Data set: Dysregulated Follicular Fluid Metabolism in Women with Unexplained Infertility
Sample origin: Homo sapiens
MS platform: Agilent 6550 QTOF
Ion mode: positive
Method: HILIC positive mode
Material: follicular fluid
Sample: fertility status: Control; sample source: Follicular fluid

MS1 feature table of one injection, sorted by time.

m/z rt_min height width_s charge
108.0792 9.09 1.1e3 173 -
193.0665 9.09 1.1e3 71 -
304.2964 9.09 9.8e2 117 -
364.8499 9.09 9.2e2 62 -
256.2609 9.09 9.2e2 68 -
304.1585 9.19 8.1e3 17 -
176.1002 9.19 1.7e3 79 -
698.7594 9.19 1.6e3 193 -
276.9691 9.19 1.4e3 275 -
173.0894 9.19 1.4e3 82 -
292.1186 9.19 1.1e3 51 -
230.1380 9.19 1.1e3 40 -
328.1341 9.19 9.0e2 25 -
640.3638 9.25 3.4e3 17 -
638.7450 9.25 2.8e3 164 -
278.1028 9.25 1.8e3 84 -
296.1299 9.25 1.6e3 74 -
247.1637 9.25 1.4e3 179 -
660.7248 9.25 1.2e3 130 -
251.0726 9.25 1.1e3 110 -
482.8212 9.25 1.1e3 131 -
327.1642 9.25 9.0e2 59 -
696.8785 9.25 8.9e2 118 -
391.2800 9.32 3.6e3 204 1
130.0852 9.32 3.2e3 45 -
441.2932 9.32 1.6e3 157 -
220.0620 9.32 1.5e3 93 -
145.9832 9.32 1.3e3 167 -
107.0585 9.32 1.2e3 56 -
292.1241 9.32 1.1e3 30 -
369.3801 9.32 1.1e3 114 -
482.4003 9.32 1.0e3 172 -
614.4787 9.32 1.0e3 76 -
181.0842 9.32 1.0e3 42 -
537.5299 9.38 4.7e3 126 1
355.9307 9.38 2.3e3 118 -
616.3626 9.38 1.7e3 17 -
294.1491 9.38 1.7e3 76 -
156.1107 9.38 1.7e3 80 -
268.1548 9.38 1.4e3 93 -
356.1651 9.38 9.6e2 71 -
247.1064 9.48 6.2e3 196 -
114.0899 9.48 5.1e3 60 -
313.0351 9.48 3.2e3 155 -
200.1259 9.48 2.7e3 52 -
174.0849 9.48 2.7e3 155 -
142.0850 9.48 2.5e3 42 -
277.1125 9.48 1.8e3 48 -
276.1462 9.48 1.7e3 47 -
127.0716 9.48 1.6e3 144 -
287.0521 9.48 1.6e3 176 -
170.0607 9.48 1.5e3 163 -
526.4257 9.48 1.1e3 192 -
296.1246 9.48 1.1e3 62 -
145.0976 9.48 1.1e3 144 -
376.1865 9.48 9.9e2 68 -
325.1753 9.48 9.5e2 26 -
287.1024 9.48 9.1e2 30 -
469.0305 9.48 9.1e2 25 -
722.7337 9.48 9.0e2 76 -
450.2337 9.48 8.5e2 42 -
353.9323 9.53 5.3e3 115 -
330.1883 9.53 2.2e3 26 -
324.1564 9.53 1.7e3 126 -
202.2252 9.53 1.6e3 71 -
492.2440 9.53 1.4e3 60 -
380.2157 9.53 1.3e3 38 -
259.1072 9.53 1.2e3 115 -
334.1078 9.53 1.1e3 23 -
272.9665 9.53 1.1e3 93 -
339.1572 9.53 1.1e3 63 -
570.4519 9.53 1.1e3 179 -
296.1133 9.53 1.1e3 48 -
496.2411 9.53 1.0e3 64 -
365.2170 9.53 9.9e2 43 -
302.3022 9.53 9.9e2 137 -
367.1643 9.53 9.8e2 48 -
816.6322 9.53 9.7e2 105 -
307.1285 9.53 9.6e2 56 -
141.1002 9.53 9.4e2 42 -
466.2636 9.53 8.9e2 94 -
229.0959 9.61 1.9e3 101 -
355.0151 9.61 1.3e3 241 -
119.1041 9.61 1.2e3 72 -
347.1209 9.61 1.1e3 82 -
347.1377 9.61 8.8e2 31 -
856.6756 9.67 2.3e3 156 -
818.7247 9.67 1.3e3 148 -
348.1902 9.67 9.9e2 81 -
380.8171 9.67 9.8e2 64 -
772.6070 9.67 9.4e2 67 -
423.1655 9.67 9.3e2 34 -
188.0687 9.76 4.6e3 110 -
367.1452 9.76 1.3e3 143 -
850.6609 9.76 1.2e3 93 -
369.0032 9.76 1.0e3 79 -
260.8605 9.76 9.7e2 84 -
185.0640 9.76 9.5e2 42 -
328.1351 9.76 9.1e2 26 -
361.0961 9.76 9.1e2 39 -
396.0815 9.76 8.9e2 76 -
267.1238 9.76 8.8e2 52 -
303.1337 9.76 8.3e2 31 -
736.7172 9.82 5.1e3 157 -
187.1051 9.82 5.0e3 26 -
954.6501 9.82 1.9e3 155 -
576.9206 9.82 1.6e3 157 -
752.6854 9.82 1.5e3 164 -
430.1374 9.82 1.2e3 168 -
872.6437 9.82 9.8e2 103 -
620.2941 9.90 3.2e3 17 -
179.0541 9.90 1.9e3 204 -
976.6323 9.90 1.6e3 148 -
136.0595 9.90 1.3e3 36 -
115.0529 9.90 1.3e3 139 -
161.0246 9.90 9.8e2 88 -
386.8313 9.90 9.4e2 36 -
860.6614 9.90 7.8e2 107 -
774.6678 9.90 7.7e2 45 -
278.8759 9.96 1.4e3 172 -
189.0705 9.96 1.0e3 62 -
236.9256 9.96 8.6e2 50 -
347.0218 9.96 8.1e2 55 -
616.7606 10.04 6.8e3 172 -
398.8305 10.04 4.5e3 197 -
834.6924 10.04 2.1e3 155 -
294.1503 10.04 2.1e3 25 -
932.6664 10.04 1.5e3 170 -
274.1076 10.04 1.3e3 17 -
488.3897 10.04 1.3e3 160 -
206.0649 10.04 1.1e3 106 -
235.0017 10.04 9.3e2 85 -
488.9617 10.04 8.6e2 59 -
419.3113 10.10 5.1e3 199 1
518.7865 10.10 3.4e3 193 -
271.1000 10.10 2.5e3 25 -
578.8004 10.10 1.7e3 266 -
118.0002 10.10 1.1e3 68 -
522.7874 10.10 9.7e2 25 -
400.1275 10.10 8.8e2 25 -
622.3097 10.18 3.7e3 19 1
714.7327 10.18 3.5e3 185 -
147.0467 10.18 3.3e3 229 -
176.9596 10.18 2.5e3 130 -
132.9712 10.18 1.9e3 164 -
141.0350 10.18 1.9e3 189 -
263.0774 10.18 1.2e3 63 -
132.0632 10.23 1.7e3 32 -
113.0012 10.23 1.2e3 101 -
256.2606 10.23 9.3e2 80 -
408.1939 10.23 7.2e2 40 -
200.0715 10.30 2.0e3 209 -
138.0260 10.30 1.8e3 109 -
970.6172 10.30 9.7e2 93 -
161.0604 10.36 6.9e3 273 -
178.0581 10.36 5.1e3 212 -
105.9522 10.36 4.6e3 208 -
413.2616 10.36 1.5e3 165 -
190.0301 10.36 1.0e3 79 -
460.8399 10.36 1.0e3 151 -
350.9898 10.36 9.0e2 57 -
402.2086 10.43 6.2e3 22 -
316.1725 10.43 2.8e3 25 -
692.7501 10.43 2.7e3 212 -
191.0123 10.43 2.1e3 147 -
812.7096 10.43 1.9e3 155 -
161.9951 10.43 1.6e3 199 -
293.0438 10.43 1.1e3 62 -
594.7771 10.53 4.4e3 196 -
151.0400 10.53 4.4e3 243 -
171.0458 10.53 1.5e3 41 -
424.8173 10.53 1.3e3 181 -
948.6365 10.53 1.1e3 87 -
119.0143 10.59 4.3e3 221 -
576.1037 10.59 2.7e3 46 -
314.9283 10.59 2.2e3 191 -
730.7021 10.59 1.7e3 211 -
512.7737 10.59 1.5e3 208 -
828.6781 10.59 1.4e3 187 -
412.9026 10.59 1.3e3 199 -
284.2913 10.59 8.7e2 135 -
133.0296 10.67 4.4e3 225 -
458.8437 10.67 3.8e3 284 -
236.0904 10.67 3.4e3 88 -
135.0460 10.67 1.9e3 87 -
213.1201 10.67 1.6e3 36 -
926.6524 10.67 1.6e3 171 -
358.8349 10.67 1.3e3 182 -
292.1167 10.67 9.2e2 34 -
136.9292 10.67 7.6e2 30 -
131.0142 10.73 7.4e3 216 -
328.1360 10.73 6.3e3 28 -
163.0408 10.73 3.1e3 221 -
632.7303 10.73 1.6e3 185 -
318.9006 10.73 1.4e3 238 -
416.8761 10.73 1.2e3 182 -
468.9573 10.73 9.4e2 62 -
614.4771 10.73 8.3e2 51 -
110.0586 10.81 6.9e3 21 -
114.0535 10.81 6.2e3 30 -
